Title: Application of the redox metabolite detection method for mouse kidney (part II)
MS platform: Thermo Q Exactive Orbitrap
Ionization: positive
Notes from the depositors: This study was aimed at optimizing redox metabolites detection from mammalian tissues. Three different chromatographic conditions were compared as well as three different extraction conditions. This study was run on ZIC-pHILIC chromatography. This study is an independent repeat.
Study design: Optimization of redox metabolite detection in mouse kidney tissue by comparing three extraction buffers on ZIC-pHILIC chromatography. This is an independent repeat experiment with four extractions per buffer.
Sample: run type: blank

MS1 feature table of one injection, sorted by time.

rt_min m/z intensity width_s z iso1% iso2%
18.13 155.070 3.4e4 70 - - -
18.13 296.207 3.0e4 19 - - -
18.13 250.086 2.8e4 12 - - -
18.13 313.983 2.7e4 24 - - -
18.16 212.149 3.8e4 36 - - -
18.16 206.139 2.8e4 10 - - -
18.18 194.154 4.0e4 78 - - -
18.18 203.143 2.8e4 18 - - -
18.21 89.071 3.7e4 106 - - -
18.21 100.024 3.2e4 22 - - -
18.21 131.070 3.1e4 15 - - -
18.21 133.086 3.1e4 27 - - -
18.23 173.165 3.4e4 34 - - -
18.23 334.873 2.7e4 7 - - -
18.23 116.053 2.7e4 25 - - -
18.23 230.139 2.5e4 6 - - -
18.26 256.983 9.5e4 270 - - -
18.26 353.934 5.1e4 241 - - -
18.26 140.126 3.6e4 24 - - -
18.26 276.941 2.8e4 27 - - -
18.26 556.854 2.8e4 10 - - -
18.26 377.934 2.8e4 10 - - -
18.28 551.218 3.9e4 34 - - -
18.28 690.796 3.9e4 36 - - -
18.28 350.326 3.1e4 16 - - -
18.31 112.076 3.8e4 39 - - -
18.31 327.078 3.6e4 48 - - -
18.31 293.174 3.1e4 21 - - -
18.31 482.405 3.0e4 15 - - -
18.31 259.964 2.9e4 7 - - -
18.31 403.938 2.8e4 24 - - -
18.33 122.096 3.6e4 12 - - -
18.36 435.338 4.4e4 42 - - -
18.36 217.180 3.1e4 39 - - -
18.38 376.060 3.8e4 9 - - -
18.38 196.118 3.7e4 28 - - -
18.38 136.076 3.6e4 67 - - -
18.41 98.984 9.9e4 30 - - -
18.41 248.185 3.8e4 84 - - -
18.41 416.872 3.2e4 21 - - -
